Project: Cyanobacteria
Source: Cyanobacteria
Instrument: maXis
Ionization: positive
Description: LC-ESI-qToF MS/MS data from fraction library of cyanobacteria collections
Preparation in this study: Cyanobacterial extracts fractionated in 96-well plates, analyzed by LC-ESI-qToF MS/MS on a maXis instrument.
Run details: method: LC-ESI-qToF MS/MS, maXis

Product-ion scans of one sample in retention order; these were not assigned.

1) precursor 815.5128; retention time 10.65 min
815.5123 / 100; 226.9520 / 21; 813.5078 / 18; 385.2450 / 11; 560.2966 / 11; 363.8732 / 10; 238.9237 / 10; 457.8489 / 10; 665.8028 / 9; 399.9582 / 9; 745.4174 / 9; 227.9484 / 9; 229.0301 / 9; 289.1628 / 9; 136.1117 / 9; 244.9261 / 9; 438.5103 / 9; 587.2592 / 9

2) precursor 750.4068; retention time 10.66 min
709.3794 / 100; 710.3844 / 57; 711.3802 / 48; 712.3823 / 25; 693.3505 / 4; 694.3462 / 4; 713.3792 / 3; 747.8501 / 3; 746.8416 / 3; 653.3179 / 3; 158.9634 / 2; 746.4529 / 2; 711.5637 / 2; 631.4080 / 2; 750.4081 / 2; 695.3408 / 2; 655.2952 / 2; 138.1042 / 2

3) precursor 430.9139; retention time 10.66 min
226.9523 / 100; 158.9670 / 37; 429.3157 / 34; 362.9296 / 19; 397.2240 / 13; 312.3005 / 13; 415.2503 / 12; 411.2731 / 12; 428.2865 / 11; 159.9693 / 11; 155.0734 / 11; 390.2890 / 11; 166.1011 / 10; 429.1748 / 10; 177.1073 / 10; 226.8096 / 10; 326.2581 / 10; 184.8907 / 9

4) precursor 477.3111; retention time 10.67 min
437.3400 / 100; 474.3518 / 82; 365.8958 / 80; 441.2612 / 79; 264.9067 / 76; 235.1273 / 70; 435.3419 / 70; 475.3221 / 70; 209.0350 / 68; 474.1974 / 66; 408.2314 / 65; 463.3419 / 63; 429.7563 / 62; 324.7392 / 59; 352.2813 / 58; 98.0322 / 56; 242.2857 / 56; 418.4402 / 56

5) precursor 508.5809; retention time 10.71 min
508.5813 / 100; 441.2987 / 21; 256.3128 / 6; 442.2988 / 5; 492.5547 / 5; 236.9865 / 4; 505.1987 / 4; 273.1820 / 3; 286.3370 / 3; 226.9533 / 3; 256.2708 / 3; 467.3519 / 3; 477.2568 / 3; 165.1662 / 3; 381.1938 / 3; 505.3033 / 3; 442.1605 / 3; 375.9460 / 3

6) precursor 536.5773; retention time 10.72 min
536.5762 / 100; 265.9606 / 18; 534.5830 / 14; 197.9773 / 13; 534.5637 / 12; 284.2943 / 11; 521.5768 / 11; 230.9255 / 11; 494.5195 / 11; 152.1405 / 10; 266.9579 / 10; 276.1473 / 10; 534.7681 / 10; 136.1140 / 10; 130.0007 / 9; 398.3553 / 9; 122.0916 / 9; 458.9525 / 9

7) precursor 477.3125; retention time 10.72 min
477.3160 / 100; 256.2963 / 54; 228.2687 / 29; 475.3177 / 27; 135.0023 / 26; 191.0739 / 25; 254.2802 / 24; 242.2857 / 23; 397.2517 / 22; 132.0854 / 21; 270.9825 / 21; 216.1883 / 21; 441.2977 / 21; 214.2496 / 20; 240.2762 / 20; 252.8791 / 20; 271.9728 / 19; 228.2326 / 19

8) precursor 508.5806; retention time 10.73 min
508.5793 / 100; 441.2957 / 12; 226.9429 / 6; 442.2997 / 6; 270.3133 / 4; 506.3500 / 4; 306.8948 / 4; 440.1790 / 3; 197.9688 / 3; 156.1310 / 3; 318.7132 / 3; 405.1649 / 3; 199.0934 / 3; 236.2180 / 3; 315.1099 / 3; 341.1895 / 3; 369.8083 / 3; 215.0836 / 3

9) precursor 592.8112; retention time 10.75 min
525.2919 / 100; 590.4457 / 85; 184.8900 / 68; 173.0814 / 61; 388.8427 / 61; 589.4379 / 46; 430.9206 / 45; 156.0763 / 44; 219.1246 / 41; 226.9553 / 41; 395.1916 / 41; 165.0945 / 40; 458.7304 / 40; 379.2797 / 39; 456.8293 / 39; 389.8526 / 38; 392.6596 / 35; 163.1465 / 34

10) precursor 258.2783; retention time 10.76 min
258.2786 / 100; 256.2996 / 37; 133.0868 / 25; 216.1297 / 24; 219.9945 / 23; 190.0930 / 22; 97.1003 / 18; 189.0875 / 18

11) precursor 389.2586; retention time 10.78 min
389.2586 / 100; 375.2337 / 7; 217.1082 / 5; 317.8007 / 5; 387.0754 / 5; 301.1330 / 5; 184.8905 / 5; 319.1789 / 5; 387.1964 / 5; 387.2516 / 5; 375.1899 / 5; 371.2317 / 4; 359.2115 / 4; 252.8762 / 4; 349.2769 / 4; 371.3447 / 4; 374.2353 / 4; 287.1526 / 4

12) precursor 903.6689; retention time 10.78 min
441.2963 / 100; 442.3038 / 32; 226.9503 / 27; 702.8630 / 17; 631.2542 / 13; 362.9323 / 11; 485.3517 / 10; 494.5643 / 10; 613.2316 / 8; 443.3021 / 7; 581.2068 / 7; 430.9162 / 7; 770.8508 / 6; 838.8406 / 6; 901.6047 / 6; 569.2691 / 6; 699.8126 / 6; 159.9566 / 5

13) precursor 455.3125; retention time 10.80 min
455.3154 / 100; 453.2130 / 10; 452.3535 / 7; 453.2691 / 7; 453.2865 / 6; 122.0961 / 6; 193.0241 / 5; 320.8918 / 5; 175.0238 / 5; 385.2368 / 5; 254.2855 / 5; 342.3783 / 5; 198.9812 / 5; 210.1532 / 5; 453.3578 / 4; 184.8909 / 4; 226.2650 / 4; 267.1370 / 4

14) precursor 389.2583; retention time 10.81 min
389.2567 / 100; 374.2329 / 10; 359.2136 / 7; 373.2228 / 6; 184.8844 / 5; 375.2434 / 5; 252.8751 / 4; 300.8225 / 4; 321.2092 / 4; 386.2343 / 3; 267.8010 / 3; 371.2224 / 3; 333.1896 / 3; 387.4048 / 3; 253.0632 / 3; 333.2759 / 3; 387.1943 / 3; 133.0849 / 2

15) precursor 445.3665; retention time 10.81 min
442.2998 / 100; 443.3001 / 25; 307.3001 / 22; 306.8903 / 18; 139.0744 / 17; 289.2837 / 12; 302.1876 / 10; 442.3618 / 10; 442.4581 / 9; 181.1510 / 8; 219.2161 / 8; 167.1520 / 8; 193.1956 / 8; 308.2935 / 8; 242.9296 / 8; 262.8152 / 8; 140.0784 / 8; 165.0640 / 8

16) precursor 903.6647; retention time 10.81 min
441.2955 / 100; 226.9509 / 59; 634.8768 / 33; 442.3001 / 27; 362.9226 / 20; 537.2245 / 19; 265.9705 / 17; 581.2090 / 16; 587.2439 / 16; 149.0924 / 14; 566.8943 / 14; 702.9317 / 13; 490.3330 / 13; 770.2916 / 12; 770.8494 / 12; 242.9276 / 12; 537.2799 / 12; 631.2626 / 12

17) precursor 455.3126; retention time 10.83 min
455.3132 / 100; 453.2454 / 6; 453.2937 / 5; 226.9689 / 3; 289.0882 / 3; 315.1606 / 3; 317.9823 / 3; 252.9843 / 3; 436.4855 / 3; 389.2759 / 3; 317.1665 / 3; 452.5196 / 3; 404.8612 / 3; 429.0312 / 3; 104.0109 / 2; 269.0567 / 2; 320.8676 / 2; 449.0261 / 2

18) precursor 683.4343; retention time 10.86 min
683.4329 / 100; 613.3491 / 11; 226.9519 / 9; 680.5507 / 7; 137.0959 / 7; 466.7720 / 7; 256.9089 / 7; 158.9642 / 6; 680.4670 / 6; 617.4897 / 6; 494.5513 / 6; 513.3380 / 6; 199.0993 / 6; 548.7822 / 6; 133.1009 / 6; 191.1788 / 6; 598.3210 / 6; 347.1568 / 5

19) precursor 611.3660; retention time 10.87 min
430.9150 / 100; 200.9496 / 89; 596.9898 / 78; 425.2962 / 76; 331.1959 / 74; 511.2072 / 70; 414.9144 / 69; 591.4058 / 68; 414.3633 / 64; 412.3481 / 62; 156.0020 / 59; 283.3145 / 58; 327.1508 / 58; 571.3376 / 58; 429.6622 / 57; 517.0649 / 57; 284.2834 / 55; 476.0800 / 55

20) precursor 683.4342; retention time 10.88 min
683.4336 / 100; 226.9538 / 17; 158.9606 / 11; 430.9167 / 11; 448.7683 / 9; 521.2908 / 8; 303.1223 / 7; 511.9179 / 7; 463.3121 / 7; 599.5254 / 7; 657.1065 / 7; 163.1441 / 6; 265.9646 / 6; 140.0477 / 6; 175.1027 / 6; 263.2056 / 6; 362.9325 / 6; 668.5999 / 6

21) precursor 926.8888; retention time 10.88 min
494.5655 / 100; 495.5676 / 49; 226.9531 / 14; 496.5638 / 11; 859.5601 / 7; 923.0282 / 6; 495.3414 / 5; 923.0763 / 5; 860.5642 / 5; 495.7091 / 4; 418.1635 / 3; 792.2985 / 3; 924.0109 / 3; 165.0154 / 3; 145.9594 / 3; 294.9417 / 3; 483.5562 / 3; 511.3416 / 3

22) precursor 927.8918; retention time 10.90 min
494.5656 / 100; 495.5671 / 51; 496.5734 / 15; 226.9489 / 8; 508.5718 / 6; 509.5839 / 6; 388.8520 / 5; 265.9734 / 4; 660.8203 / 4; 336.9273 / 4; 430.8944 / 3; 502.7010 / 3; 306.8969 / 3; 494.9620 / 3; 469.2555 / 3; 884.8050 / 3; 674.8925 / 3; 273.9160 / 3

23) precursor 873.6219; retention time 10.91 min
438.5014 / 100; 441.2973 / 47; 226.9524 / 41; 455.3116 / 35; 439.5116 / 28; 430.9147 / 24; 158.9643 / 19; 265.9505 / 16; 329.1655 / 15; 456.3169 / 15; 442.2966 / 14; 566.8829 / 14; 445.3322 / 12; 458.3278 / 11; 103.9032 / 11; 264.9195 / 11; 581.7784 / 11; 803.4515 / 10

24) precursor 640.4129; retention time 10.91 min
640.4176 / 100; 122.0948 / 20; 607.3938 / 17; 569.3095 / 15; 331.2270 / 14; 511.3503 / 14; 200.9567 / 13; 265.9724 / 13; 225.1908 / 13; 228.9487 / 13; 363.1749 / 13; 366.9433 / 13; 199.0540 / 12; 386.1956 / 12; 168.1078 / 12; 255.1982 / 12; 494.5591 / 12; 158.9589 / 12

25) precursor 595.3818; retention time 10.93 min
595.3794 / 100; 525.2823 / 22; 226.9510 / 18; 526.2924 / 14; 593.4197 / 13; 252.8766 / 12; 362.9255 / 9; 131.0309 / 8; 558.5609 / 8; 180.0758 / 8; 244.1328 / 8; 388.8490 / 8; 230.1160 / 7; 254.2819 / 7; 561.8625 / 7; 129.9873 / 7; 207.1376 / 6; 401.9510 / 6

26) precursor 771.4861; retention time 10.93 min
771.4901 / 100; 226.9503 / 77; 566.8900 / 37; 362.9248 / 22; 634.8767 / 20; 158.9649 / 14; 431.9204 / 14; 498.9069 / 14; 430.9187 / 13; 769.5242 / 13; 750.8072 / 11; 729.3666 / 10; 195.0036 / 9; 401.2809 / 9; 427.8570 / 9; 500.9274 / 8; 768.6026 / 8; 767.6042 / 8

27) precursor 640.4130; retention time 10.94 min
640.4135 / 100; 569.2999 / 26; 430.9153 / 18; 573.2897 / 12; 401.9470 / 11; 201.0756 / 11; 265.9576 / 11; 593.6002 / 11; 546.4022 / 11; 438.5026 / 10; 570.3104 / 10; 638.6875 / 10; 570.3434 / 10; 620.6722 / 10; 638.6219 / 10; 108.0791 / 10; 283.2594 / 10; 327.3415 / 10

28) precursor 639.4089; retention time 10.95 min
639.4086 / 100; 569.3127 / 16; 636.6873 / 11; 226.9490 / 10; 298.9134 / 10; 199.0909 / 9; 637.3871 / 9; 272.2096 / 9; 302.3158 / 9; 571.3375 / 9; 570.3152 / 8; 261.1756 / 8; 443.8996 / 8; 568.8807 / 8; 289.9219 / 8; 172.0821 / 8; 242.9194 / 7; 567.2915 / 7

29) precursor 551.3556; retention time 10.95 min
551.3604 / 100; 481.2646 / 16; 135.1153 / 11; 226.9520 / 10; 345.8971 / 10; 549.4321 / 10; 132.0925 / 8; 270.0663 / 8; 270.3116 / 8; 204.1522 / 8; 94.0400 / 7; 122.0105 / 7; 231.1588 / 7; 292.1730 / 7; 519.2485 / 7; 428.4130 / 7; 63.9572 / 7; 309.2520 / 7

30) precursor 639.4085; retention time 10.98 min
639.4088 / 100; 569.3120 / 15; 283.2639 / 9; 336.9291 / 9; 158.9691 / 8; 165.1357 / 7; 571.3088 / 7; 589.8722 / 7; 592.3546 / 6; 147.1184 / 6; 283.2306 / 6; 636.3257 / 6; 636.4198 / 6; 231.0922 / 6; 305.1635 / 6; 226.9548 / 6; 304.9758 / 6; 371.1535 / 6
